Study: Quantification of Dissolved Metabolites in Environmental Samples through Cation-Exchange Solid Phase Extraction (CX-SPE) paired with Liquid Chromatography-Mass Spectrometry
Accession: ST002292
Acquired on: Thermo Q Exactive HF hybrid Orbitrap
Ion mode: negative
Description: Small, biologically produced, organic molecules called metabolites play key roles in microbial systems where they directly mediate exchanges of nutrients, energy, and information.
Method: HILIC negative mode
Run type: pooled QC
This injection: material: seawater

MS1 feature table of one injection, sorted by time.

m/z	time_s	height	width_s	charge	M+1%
257.116	1059	4.3e4	62	-	-
251.105	1060	4.3e4	9	-	-
229.073	1060	4.0e4	5	-	-
82.960	1061	4.0e4	40	-	-
61.001	1062	2.2e5	3	-	-
185.046	1063	5.8e4	23	-	-
227.022	1064	5.3e4	24	-	-
157.011	1065	7.2e4	40	-	-
158.055	1065	5.0e4	32	-	-
190.001	1065	4.1e4	8	-	-
310.878	1066	4.7e4	64	-	-
61.116	1067	1.8e5	17	-	-
212.131	1067	8.2e4	7	-	-
61.998	1067	8.1e4	54	-	-
143.070	1067	4.7e4	26	-	-
61.017	1068	2.6e5	8	-	-
212.235	1068	4.6e4	17	-	-
141.000	1069	1.3e5	9	-	-
110.939	1069	5.6e4	35	-	-
227.105	1071	4.1e4	6	-	-
151.070	1071	4.1e4	49	-	-
212.018	1072	6.0e4	36	-	-
61.036	1074	7.8e4	33	-	-
92.013	1074	4.0e4	7	-	-
114.935	1075	8.7e4	135	-	-
136.942	1076	4.7e4	10	-	-
124.051	1079	2.7e5	8	-	-
61.017	1081	1.8e5	15	-	-
61.001	1082	3.2e5	19	-	-
141.000	1082	1.2e5	11	-	-
125.899	1083	4.7e4	48	-	-
61.027	1085	6.5e4	15	-	-
114.935	1088	7.9e4	20	-	-
257.116	1088	4.1e4	25	-	-
94.004	1089	1.2e5	9	-	-
139.050	1089	1.1e5	33	-	-
117.020	1090	9.3e4	15	-	-
96.987	1090	5.2e4	91	-	-
93.028	1090	5.1e4	26	-	-
118.004	1090	4.9e4	8	-	-
108.032	1090	4.0e4	33	-	-
61.004	1096	5.6e4	14	-	-
61.116	1097	1.4e5	8	-	-
61.017	1100	1.8e5	6	-	-
154.959	1100	1.8e5	387	-	-
212.133	1100	5.6e4	14	-	-
196.976	1100	4.9e4	12	-	-
114.055	1100	4.4e4	8	-	-
192.089	1100	4.2e4	18	-	-
256.085	1100	4.0e4	11	-	-
61.001	1105	3.2e5	23	-	-
118.008	1106	1.8e5	377	-	-
114.935	1107	7.3e4	9	-	-
212.016	1108	5.0e4	15	-	-
227.022	1110	5.1e4	74	-	-
114.935	1111	7.6e4	8	-	-
125.899	1111	4.0e4	25	-	-
187.098	1112	4.3e4	83	-	-
128.046	1112	4.2e4	41	-	-
82.960	1112	4.2e4	38	-	-
61.017	1113	1.7e5	7	-	-
206.068	1113	4.6e4	31	-	-
61.017	1115	2.7e5	11	-	-
250.948	1116	1.1e5	380	-	-
117.020	1116	8.7e4	21	-	-
93.020	1116	6.2e4	15	-	-
152.046	1117	1.9e5	39	-	-
212.015	1119	5.0e4	6	-	-
109.003	1120	4.0e4	27	-	-
201.089	1120	3.9e4	41	-	-
114.019	1121	1.7e5	11	-	-
223.073	1121	4.7e4	15	-	-
169.051	1122	8.1e4	23	-	-
116.034	1122	6.7e4	28	-	-
146.046	1122	4.4e4	22	-	-
129.045	1122	4.1e4	22	-	-
114.935	1124	7.8e4	11	-	-
212.019	1125	5.9e4	16	-	-
312.012	1125	4.5e4	25	-	-
134.985	1126	4.3e4	111	-	-
61.017	1127	2.8e5	5	-	-
144.056	1127	2.4e5	38	-	-
183.067	1127	1.2e5	190	-	-
197.083	1127	5.6e4	53	-	-
182.047	1127	5.6e4	34	-	-
137.071	1127	5.2e4	24	-	-
227.105	1127	4.7e4	30	-	-
267.100	1127	4.3e4	30	-	-
114.935	1128	6.8e4	7	-	-
224.094	1128	6.6e4	11	-	-
178.073	1128	5.4e4	28	-	-
187.081	1128	4.8e4	38	-	-
181.051	1128	4.3e4	11	-	-
61.017	1129	2.2e5	10	-	-
270.992	1129	6.3e4	13	-	-
227.026	1129	4.5e4	9	-	-
99.008	1129	4.2e4	73	-	-
129.055	1130	5.2e4	24	-	-
180.041	1130	4.8e4	26	-	-
83.032	1131	4.4e4	28	-	-
